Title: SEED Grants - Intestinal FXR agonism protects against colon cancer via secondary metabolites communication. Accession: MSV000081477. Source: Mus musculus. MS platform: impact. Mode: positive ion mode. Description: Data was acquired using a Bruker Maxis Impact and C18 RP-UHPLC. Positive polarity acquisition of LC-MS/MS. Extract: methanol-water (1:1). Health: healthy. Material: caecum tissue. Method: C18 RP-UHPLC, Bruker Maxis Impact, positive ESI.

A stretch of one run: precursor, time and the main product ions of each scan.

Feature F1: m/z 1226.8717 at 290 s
* 818.5849 : 3
* 817.5810 : 6
* 409.2931 : 3
* 392.2877 : 6
* 391.2833 : 18
* 375.2789 : 5
* 374.2765 : 30
* 373.2732 : 100
* 356.2668 : 20
* 355.2627 : 80
* 337.2518 : 6

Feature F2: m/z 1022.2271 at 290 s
* 392.2874 : 5
* 391.2837 : 10
* 375.2804 : 4
* 374.2760 : 24
* 373.2732 : 100
* 357.2729 : 3
* 356.2662 : 25
* 355.2625 : 94
* 343.2620 : 3
* 337.2528 : 8
* 159.1157 : 4

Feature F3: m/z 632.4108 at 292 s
* 632.4099 : 100
* 501.2758 : 6
* 483.2587 : 8
* 465.2511 : 18
* 448.2446 : 14
* 447.2373 : 43
* 446.2782 : 17
* 445.1830 : 6
* 429.2376 : 23
* 428.2612 : 13
* 419.2594 : 13
* 418.2580 : 5
* 415.6915 : 5
* 411.2150 : 10
* 410.7578 : 8
* 392.2094 : 6
* 374.2823 : 5
* 373.2736 : 6
* 373.2361 : 5
* 356.2619 : 8
* 355.2663 : 33
* 343.2607 : 6
* 342.2513 : 5
* 337.2513 : 11
* 243.1796 : 5
* 235.1702 : 8
* 213.1629 : 7
* 207.1359 : 6
* 195.1406 : 8
* 185.1327 : 6
* 180.0980 : 6
* 163.1523 : 5
* 160.1228 : 7
* 159.1199 : 11
* 147.1164 : 6
* 146.1081 : 5

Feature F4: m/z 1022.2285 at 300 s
* 817.5833 : 5
* 392.2878 : 16
* 391.2845 : 62
* 374.2770 : 27
* 373.2735 : 100
* 356.2668 : 20
* 355.2630 : 79
* 337.2532 : 8

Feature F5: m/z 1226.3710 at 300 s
* 818.5851 : 5
* 817.5800 : 8
* 392.2872 : 14
* 391.2834 : 48
* 375.2790 : 5
* 374.2764 : 24
* 373.2738 : 100
* 356.2665 : 17
* 355.2632 : 66
* 337.2539 : 5

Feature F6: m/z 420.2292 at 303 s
* 296.1461 : 19
* 295.1432 : 100
* 280.1192 : 4
* 249.1393 : 3
* 180.1053 : 5
* 167.0856 : 3
* 166.0862 : 19
* 164.0716 : 3
* 130.0645 : 16

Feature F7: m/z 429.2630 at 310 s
* 429.2607 : 100
* 413.2984 : 5
* 413.2596 : 5
* 413.1410 : 5
* 411.2524 : 9
* 392.2853 : 5
* 371.2090 : 5
* 356.2698 : 8
* 355.2598 : 4
* 299.0547 : 5
* 279.2100 : 4
* 275.1534 : 4
* 255.2080 : 6
* 238.1682 : 4
* 229.1577 : 6
* 229.0466 : 6
* 211.1441 : 6
* 201.1647 : 5
* 195.1326 : 5
* 191.1414 : 6
* 190.1324 : 4
* 187.1542 : 6
* 184.0060 : 5
* 181.0954 : 4
* 181.0158 : 4
* 180.0658 : 4
* 159.0078 : 4
* 158.0203 : 5
* 157.0978 : 6
* 149.0096 : 5
* 147.1173 : 8
* 146.1058 : 7
* 144.0932 : 4
* 123.0897 : 4
* 119.0852 : 4
* 93.0708 : 8

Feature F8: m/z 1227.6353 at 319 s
* 1227.6335 : 43
* 1225.6195 : 26
* 637.2928 : 4
* 635.2991 : 8
* 634.2980 : 36
* 633.2952 : 100
* 632.2807 : 17
* 631.2792 : 42
* 615.3178 : 4
* 510.2259 : 5
* 509.2120 : 5
* 508.2125 : 18
* 454.2003 : 6
* 365.1388 : 5
* 347.1291 : 4

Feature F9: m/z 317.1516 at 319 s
* 315.1754 : 6
* 258.0642 : 30
* 254.0721 : 5
* 242.0710 : 24
* 241.0563 : 6
* 240.0536 : 32
* 227.0926 : 3
* 224.0631 : 5
* 222.0430 : 13
* 218.0732 : 4
* 216.0555 : 5
* 214.0728 : 5
* 206.0465 : 17
* 204.0346 : 18
* 181.1049 : 11
* 180.1014 : 100
* 147.0807 : 3
* 138.0897 : 6
* 131.0856 : 3
* 124.0766 : 11
* 121.0904 : 14
* 120.0795 : 11
* 105.0348 : 5

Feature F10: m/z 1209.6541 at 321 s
* 619.3358 : 3
* 618.3342 : 19
* 617.3278 : 62
* 616.3182 : 32
* 615.3143 : 100
* 326.1569 : 4
* 325.1520 : 18
* 315.1667 : 4
* 314.1534 : 5
* 313.1522 : 32

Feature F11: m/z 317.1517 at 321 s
* 311.1027 : 3
* 259.0652 : 3
* 258.0652 : 15
* 254.0751 : 3
* 242.0702 : 24
* 240.0529 : 19
* 235.8731 : 3
* 225.1605 : 3
* 222.0441 : 18
* 217.8595 : 3
* 216.0582 : 3
* 214.0729 : 5
* 210.0431 : 9
* 206.0436 : 4
* 205.0364 : 6
* 204.0334 : 24
* 197.1326 : 4
* 185.1313 : 3
* 185.0473 : 3
* 182.9787 : 3
* 181.1047 : 16
* 180.1025 : 100
* 171.0790 : 3
* 170.1535 : 3
* 166.0844 : 3
* 159.1140 : 4
* 157.0995 : 3
* 150.0586 : 3
* 149.0652 : 5
* 147.0713 : 4
* 145.0076 : 4
* 138.0904 : 4
* 124.0757 : 12
* 121.0907 : 3
* 105.0323 : 5
* 95.0763 : 4

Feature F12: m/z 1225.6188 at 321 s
* 1225.6213 : 48
* 1223.6047 : 5
* 635.3130 : 5
* 635.2933 : 5
* 634.2982 : 32
* 633.2951 : 100
* 632.2834 : 33
* 631.2800 : 88
* 510.2249 : 5
* 509.2129 : 5
* 508.2128 : 24
* 454.1923 : 4
* 365.1389 : 8
* 347.1278 : 6

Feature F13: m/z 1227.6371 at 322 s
* 1227.6370 : 39
* 636.3111 : 5
* 635.3103 : 23
* 634.2983 : 29
* 633.2966 : 100
* 631.2818 : 4
* 510.2297 : 15
* 509.2126 : 5
* 508.2120 : 17
* 454.2012 : 7
* 367.1547 : 3
* 365.1378 : 4
* 347.1310 : 4

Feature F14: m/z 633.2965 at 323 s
* 633.2979 : 31
* 511.2672 : 4
* 511.2278 : 10
* 510.2275 : 42
* 509.2155 : 7
* 508.2153 : 20
* 484.2511 : 4
* 457.2215 : 4
* 456.2141 : 17
* 454.2007 : 15
* 447.2523 : 3
* 403.1518 : 6
* 385.1530 : 13
* 383.1381 : 4
* 377.1401 : 7
* 368.1552 : 22
* 367.1524 : 100
* 366.1436 : 12
* 365.1384 : 48
* 361.1472 : 8
* 359.1301 : 10
* 350.1456 : 8
* 349.1443 : 48
* 348.1284 : 13
* 347.1270 : 26
* 343.1306 : 5
* 341.1244 : 4
* 335.7115 : 3
* 332.1361 : 6
* 331.1353 : 22
* 329.1153 : 23
* 254.0721 : 3
* 242.0700 : 5
* 198.0125 : 3
* 180.1028 : 21
* 147.1153 : 5

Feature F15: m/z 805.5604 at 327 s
* 432.2771 : 3
* 431.2743 : 12
* 416.2833 : 4
* 415.2797 : 19
* 414.2701 : 31
* 413.2664 : 100
* 410.1657 : 5
* 409.1545 : 3

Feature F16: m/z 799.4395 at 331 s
* 413.2664 : 31
* 411.2511 : 14
* 411.1667 : 4
* 410.1664 : 22
* 409.1621 : 100
* 405.2646 : 4
* 391.2831 : 5
* 373.2744 : 8
* 357.2746 : 7
* 355.2622 : 6

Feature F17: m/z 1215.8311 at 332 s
* 825.5430 : 12
* 824.5385 : 53
* 823.5389 : 100
* 822.5215 : 13
* 821.5226 : 12
* 431.2734 : 3
* 415.2791 : 6

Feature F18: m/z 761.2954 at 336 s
* 701.2915 : 7
* 695.4226 : 8
* 649.2823 : 7
* 623.0391 : 8
* 516.2375 : 6
* 516.1711 : 7
* 490.5945 : 8
* 477.1858 : 11
* 476.1680 : 9
* 475.1665 : 75
* 470.2606 : 8
* 461.2230 : 6
* 436.2150 : 6
* 428.6981 : 6
* 381.7749 : 7
* 376.0988 : 6
* 370.2073 : 8
* 369.2075 : 11
* 357.2818 : 14
* 353.2309 : 7
* 351.1553 : 6
* 349.2326 : 6
* 349.0062 : 6
* 337.2437 : 7
* 300.1418 : 35
* 299.1402 : 100
* 275.1041 : 6
* 234.1029 : 7
* 200.1804 : 7
* 199.1765 : 7
* 171.0460 : 7
* 159.9022 : 6
* 145.1001 : 6
* 135.0371 : 7
* 129.1010 : 15
* 113.0715 : 6

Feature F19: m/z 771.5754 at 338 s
* 392.2907 : 3
* 391.2848 : 22
* 381.2632 : 4
* 379.2473 : 8
* 374.2772 : 13
* 373.2729 : 40
* 362.2777 : 4
* 361.2717 : 8
* 358.2851 : 7
* 357.2815 : 27
* 356.2648 : 12
* 355.2647 : 31
* 344.2673 : 32
* 343.2620 : 100
* 339.2664 : 4
* 337.2539 : 5
* 326.2531 : 8
* 325.2555 : 20
* 311.2668 : 5
* 310.2574 : 12
* 309.2583 : 26
* 307.2423 : 5
* 283.2402 : 7
* 247.1698 : 7
* 215.1808 : 8
* 207.1389 : 4
* 201.1615 : 4
* 193.1215 : 5
* 181.1203 : 5
* 180.1037 : 3
* 161.1341 : 4
* 153.0922 : 4
* 149.1363 : 3
* 135.1152 : 4
* 121.0999 : 4
* 107.0871 : 3

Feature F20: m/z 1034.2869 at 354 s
* 980.8290 : 5
* 918.5052 : 5
* 884.9297 : 5
* 840.6793 : 5
* 828.3977 : 5
* 745.3956 : 6
* 742.5569 : 5
* 734.1509 : 5
* 711.0480 : 5
* 707.5929 : 5
* 645.0240 : 12
* 644.0123 : 100
* 583.2915 : 6
* 553.2406 : 5
* 551.2325 : 5
* 548.2101 : 5
* 513.7755 : 5
* 512.7419 : 5
* 506.2190 : 5
* 473.2620 : 5
* 470.2516 : 5
* 465.0851 : 5
* 439.2313 : 5
* 431.2667 : 7
* 428.2027 : 5
* 421.1831 : 5
* 415.4390 : 6
* 414.2756 : 8
* 413.2672 : 28
* 381.2029 : 6
* 372.8055 : 5
* 358.7068 : 5
* 329.0656 : 7
* 270.1298 : 5
* 129.1032 : 9
* 129.0542 : 5

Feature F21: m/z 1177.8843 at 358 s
* 786.5950 : 11
* 785.5919 : 22
* 767.5812 : 4
* 376.2928 : 6
* 375.2890 : 26
* 359.2851 : 5
* 358.2819 : 39
* 357.2791 : 100
* 339.2684 : 9

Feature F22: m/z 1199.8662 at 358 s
* 808.5772 : 9
* 807.5736 : 19
* 434.2960 : 6
* 433.2925 : 25
* 417.2883 : 3
* 416.2853 : 25
* 415.2818 : 100

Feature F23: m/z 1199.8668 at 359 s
* 808.5764 : 9
* 807.5731 : 19
* 434.2954 : 6
* 433.2926 : 25
* 417.2883 : 3
* 416.2849 : 25
* 415.2814 : 100
* 413.2658 : 4

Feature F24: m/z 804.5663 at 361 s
* 608.4169 : 4
* 434.2940 : 4
* 433.2912 : 24
* 416.2844 : 13
* 415.2807 : 100
* 414.2701 : 14
* 413.2659 : 67
* 358.2816 : 11
* 357.2784 : 36

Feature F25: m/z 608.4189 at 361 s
* 514.3213 : 5
* 469.2672 : 4
* 468.2693 : 8
* 467.2677 : 23
* 466.2526 : 7
* 450.2660 : 12
* 449.2539 : 44
* 448.2473 : 8
* 447.2385 : 24
* 432.2525 : 8
* 431.2492 : 31
* 430.2318 : 7
* 429.2310 : 12
* 413.2397 : 4
* 411.7658 : 6
* 411.2713 : 4
* 410.2609 : 5
* 359.2792 : 5
* 358.2809 : 25
* 357.2800 : 100
* 355.2648 : 4
* 321.2550 : 6
* 279.2277 : 4
* 275.2001 : 7
* 261.1872 : 4
* 247.1720 : 9
* 215.1797 : 4
* 209.1608 : 4
* 207.1374 : 6
* 189.1628 : 6
* 187.1472 : 4
* 163.1453 : 5
* 135.1151 : 10
* 133.1055 : 4
* 121.1017 : 4
* 109.0996 : 4

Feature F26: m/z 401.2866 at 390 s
* 401.2868 : 100
* 297.2985 : 11
* 296.2952 : 34
* 149.1285 : 1
* 149.0958 : 1
* 147.1190 : 1
* 109.1008 : 1

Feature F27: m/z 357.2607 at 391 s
* 357.2613 : 100
* 344.7465 : 5
* 316.0168 : 6
* 313.2005 : 6
* 305.1473 : 5
* 293.9131 : 5
* 267.9749 : 7
* 255.1259 : 8
* 245.9386 : 5
* 229.1658 : 7
* 212.9804 : 5
* 207.8667 : 7
* 202.1048 : 5
* 191.1764 : 5
* 183.1184 : 7
* 182.8893 : 6
* 165.0696 : 5
* 161.1311 : 8
* 154.9983 : 5
* 153.1232 : 6
* 145.0988 : 6
* 119.0536 : 8
* 79.0543 : 6

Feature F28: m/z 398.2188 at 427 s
* 357.2320 : 15
* 356.1950 : 39
* 355.1927 : 100
* 353.1776 : 18
* 339.2185 : 29
* 337.1805 : 44
* 335.1642 : 53
* 289.0919 : 15
* 284.0946 : 13
* 271.0882 : 15
* 253.0731 : 17
* 217.0387 : 16
* 215.0564 : 26
* 203.0202 : 48
* 201.0242 : 22
* 199.0271 : 19
* 191.0015 : 26
* 189.0049 : 90
* 187.0248 : 17
* 185.0108 : 73
* 183.0466 : 12
* 181.0515 : 31
* 177.0029 : 28
* 174.9903 : 42
* 173.0096 : 15
* 171.0298 : 20
* 170.9972 : 32
* 169.0576 : 13
* 169.0151 : 13
* 167.0361 : 15
* 161.0077 : 13
* 157.0153 : 16
* 153.0212 : 31
* 149.0115 : 19
* 145.0124 : 21
* 130.9990 : 25

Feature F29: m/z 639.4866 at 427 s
* 639.4868 : 23
* 376.2436 : 17
* 375.2391 : 59
* 358.2326 : 23
* 357.2304 : 100
* 340.2196 : 14
* 339.2204 : 57
* 338.1038 : 6
* 321.2108 : 14

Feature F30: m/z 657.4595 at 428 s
* 393.1994 : 10
* 375.1989 : 15
* 373.2078 : 15
* 372.2035 : 10
* 357.1933 : 14
* 356.1975 : 44
* 355.1924 : 100
* 354.1944 : 22
* 339.1858 : 27
* 338.1747 : 13
* 337.1834 : 53
* 336.1693 : 13
* 335.1552 : 9
* 313.1389 : 12
* 301.1055 : 14
* 299.1128 : 59
* 291.0876 : 23
* 289.0950 : 24
* 274.0769 : 12
* 271.0839 : 16
* 231.0499 : 13
* 225.0374 : 11
* 223.1009 : 9
* 217.0436 : 9
* 215.0578 : 20
* 213.0336 : 13
* 205.0166 : 20
* 203.0213 : 20
* 199.0265 : 18
* 195.0679 : 16
* 191.0162 : 13
* 191.0006 : 13
* 189.0092 : 31
* 185.0107 : 14
* 181.0575 : 9
* 109.1010 : 10

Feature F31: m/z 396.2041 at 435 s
* 373.2268 : 19
* 372.1867 : 11
* 371.1860 : 61
* 370.1731 : 13
* 369.1658 : 14
* 355.2093 : 12
* 355.1743 : 19
* 353.1711 : 22
* 311.1189 : 11
* 299.1135 : 11
* 297.1016 : 14
* 286.0883 : 24
* 285.1398 : 13
* 285.0856 : 12
* 284.0934 : 46
* 271.0829 : 21
* 217.0544 : 22
* 215.0571 : 100
* 205.0190 : 14
* 203.0213 : 37
* 191.0192 : 21
* 191.0013 : 12
* 189.0432 : 12
* 189.0045 : 37
* 187.0248 : 42
* 185.0114 : 41
* 176.9821 : 11
* 174.9915 : 24
* 173.0117 : 14
* 169.0494 : 13
* 158.9957 : 20
* 149.0133 : 30
* 145.0136 : 15
* 141.0170 : 12
* 140.9829 : 12
* 131.0012 : 12

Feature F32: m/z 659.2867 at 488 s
* 659.2867 : 100
* 643.4310 : 1
* 639.3059 : 3
* 637.3069 : 1
* 605.5947 : 1
* 584.2577 : 1
* 583.2466 : 4
* 582.2489 : 2
* 542.3795 : 1
* 520.5117 : 1
* 520.2312 : 1
* 502.9040 : 1
* 469.1241 : 1
* 459.2077 : 1
* 459.1219 : 1
* 416.9513 : 1
* 396.8044 : 1
* 394.0853 : 1
* 391.1598 : 2
* 388.9318 : 1
* 380.7312 : 1
* 379.0748 : 1
* 365.2150 : 1
* 355.2537 : 1
* 352.2272 : 2
* 351.8338 : 1
* 349.7640 : 1
* 347.0224 : 1
* 338.0386 : 1
* 337.0251 : 2
* 304.8149 : 1
* 279.0550 : 1
* 277.0189 : 1
* 261.1826 : 1
* 240.9776 : 1
* 132.0384 : 1

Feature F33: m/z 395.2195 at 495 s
* 367.1937 : 16
* 313.1656 : 17
* 217.0380 : 11
* 209.0854 : 15
* 207.0677 : 10
* 203.0228 : 17
* 199.0279 : 12
* 195.0674 : 13
* 191.0185 : 18
* 190.9992 : 28
* 189.0053 : 63
* 187.0256 : 12
* 185.0450 : 10
* 185.0087 : 32
* 184.9869 : 17
* 181.0526 : 14
* 179.0020 : 10
* 177.0019 : 28
* 176.9845 : 38
* 175.9954 : 11
* 175.0255 : 13
* 174.9915 : 100
* 173.0141 : 43
* 171.0331 : 21
* 170.9967 : 28
* 163.0070 : 11
* 161.0106 : 16
* 159.0304 : 12
* 158.9982 : 17
* 149.0133 : 14
* 148.9627 : 27
* 145.0148 : 15
* 140.9834 : 11
* 134.9950 : 15
* 131.0008 : 10
* 116.9821 : 15

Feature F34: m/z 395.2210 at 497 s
* 367.1981 : 15
* 331.1708 : 11
* 313.1695 : 11
* 217.0346 : 12
* 215.0569 : 11
* 209.0816 : 18
* 203.0272 : 19
* 199.0250 : 18
* 197.0582 : 11
* 195.0689 : 16
* 191.0016 : 22
* 189.0058 : 92
* 187.0291 : 24
* 187.0085 : 13
* 185.0101 : 16
* 181.0512 : 20
* 178.9988 : 18
* 177.0066 : 52
* 176.9872 : 20
* 175.0298 : 12
* 174.9901 : 100
* 173.0158 : 14
* 170.9938 : 40
* 169.0493 : 11
* 167.0361 : 22
* 167.0080 : 10
* 163.0240 : 11
* 158.9961 : 18
* 157.0128 : 25
* 156.9772 : 13
* 150.9606 : 13
* 148.9662 : 11
* 140.9881 : 15
* 130.9999 : 10
* 118.9787 : 14
* 116.9719 : 11

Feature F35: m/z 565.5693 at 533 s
* 547.0388 : 5
* 538.6555 : 7
* 525.3174 : 6
* 485.6552 : 5
* 418.3012 : 5
* 388.7017 : 5
* 366.8788 : 6
* 327.3543 : 5
* 317.0119 : 5
* 312.3192 : 9
* 311.3117 : 17
* 310.3108 : 91
* 309.3293 : 12
* 300.3047 : 5
* 299.3097 : 11
* 284.2838 : 7
* 283.2832 : 18
* 282.2795 : 100
* 281.2913 : 7
* 264.9907 : 5
* 255.0535 : 4
* 240.9077 : 8
* 189.0014 : 5
* 186.0790 : 4
* 182.0167 : 5
* 165.0191 : 7
* 133.9338 : 6
* 111.0843 : 8

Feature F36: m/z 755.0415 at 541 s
* 737.5067 : 35
* 735.5211 : 26
* 729.0959 : 43
* 728.4868 : 35
* 681.4835 : 27
* 622.4269 : 30
* 621.4260 : 100
* 603.4201 : 48
* 563.3823 : 28
* 505.3434 : 67
* 503.3039 : 32
* 496.8842 : 31
* 492.8199 : 39
* 449.3029 : 29
* 448.2888 : 27
* 447.2927 : 49
* 444.7567 : 29
* 409.7447 : 26
* 403.7541 : 28
* 372.2381 : 41
* 314.2076 : 30
* 313.2030 : 44
* 291.2204 : 34
* 284.8114 : 29
* 273.2088 : 33
* 255.1564 : 37
* 231.1647 : 30
* 226.0494 : 39
* 221.1462 : 26
* 218.1044 : 26
* 204.0940 : 30
* 177.1345 : 30
* 175.1309 : 61
* 163.0686 : 33
* 157.1180 : 28
* 119.0927 : 32

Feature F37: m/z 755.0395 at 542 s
* 737.5068 : 54
* 715.9244 : 20
* 679.4626 : 31
* 641.4610 : 18
* 564.3812 : 28
* 563.3230 : 21
* 505.3424 : 42
* 504.3397 : 26
* 491.8071 : 20
* 487.3257 : 45
* 454.9252 : 25
* 447.2917 : 50
* 446.3168 : 18
* 432.7085 : 19
* 425.0243 : 18
* 390.2492 : 21
* 389.2532 : 87
* 331.2044 : 39
* 327.1943 : 17
* 326.3066 : 28
* 318.9955 : 20
* 295.1061 : 18
* 284.8101 : 25
* 268.9565 : 18
* 260.9981 : 18
* 252.1790 : 18
* 239.9974 : 18
* 226.0461 : 21
* 216.1608 : 19
* 175.1335 : 34
* 126.0884 : 20
* 117.0923 : 100
* 115.1260 : 19
* 97.0677 : 27
* 87.0739 : 26
* 87.0440 : 27

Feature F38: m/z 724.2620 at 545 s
* 701.2576 : 6
* 686.2300 : 11
* 685.2280 : 47
* 684.2381 : 31
* 683.2336 : 100
* 678.2349 : 3
* 667.2020 : 5
* 627.1696 : 4
* 585.3139 : 3
* 433.1179 : 3
* 404.7495 : 5
* 280.9995 : 3
* 261.1330 : 3
* 233.1945 : 4
* 203.0876 : 4
* 190.0398 : 3
* 178.9645 : 3
* 146.9489 : 3
* 144.1376 : 3
* 101.0732 : 4
* 86.0972 : 4

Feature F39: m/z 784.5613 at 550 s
* 737.5106 : 38
* 715.5227 : 17
* 680.4833 : 18
* 679.4612 : 35
* 651.4464 : 16
* 622.4335 : 19
* 621.4176 : 100
* 619.4440 : 26
* 585.0443 : 16
* 565.3785 : 17
* 563.3737 : 42
* 535.9965 : 17
* 522.7224 : 17
* 506.3399 : 26
* 505.3386 : 45
* 489.0304 : 16
* 483.1678 : 17
* 481.7405 : 21
* 448.2921 : 34
* 447.2915 : 76
* 389.2612 : 38
* 383.7007 : 17
* 371.2423 : 24
* 331.2094 : 40
* 291.2115 : 33
* 274.9516 : 17
* 255.1630 : 18
* 245.1397 : 18
* 233.1789 : 39
* 187.1342 : 17
* 175.1318 : 56
* 157.1230 : 29
* 117.0926 : 31
* 115.0493 : 17
* 101.0975 : 21
* 97.0690 : 23

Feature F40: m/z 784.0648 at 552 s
* 737.4922 : 35
* 679.4640 : 63
* 661.4543 : 22
* 621.4164 : 64
* 603.4160 : 26
* 564.3749 : 48
* 563.3759 : 94
* 561.3547 : 28
* 545.3600 : 21
* 506.3258 : 30
* 505.4071 : 22
* 505.3372 : 100
* 448.2942 : 42
* 447.2910 : 85
* 445.2686 : 31
* 429.2975 : 28
* 403.8246 : 20
* 389.2519 : 78
* 378.7966 : 21
* 331.2008 : 21
* 329.1860 : 24
* 284.8113 : 24
* 278.2125 : 22
* 234.1809 : 35
* 233.1755 : 61
* 186.1228 : 23
* 184.8901 : 20
* 176.1350 : 24
* 175.1321 : 37
* 174.9854 : 22
* 173.1170 : 25
* 170.9591 : 20
* 157.1203 : 22
* 157.1039 : 21
* 117.0935 : 23
* 115.0716 : 35
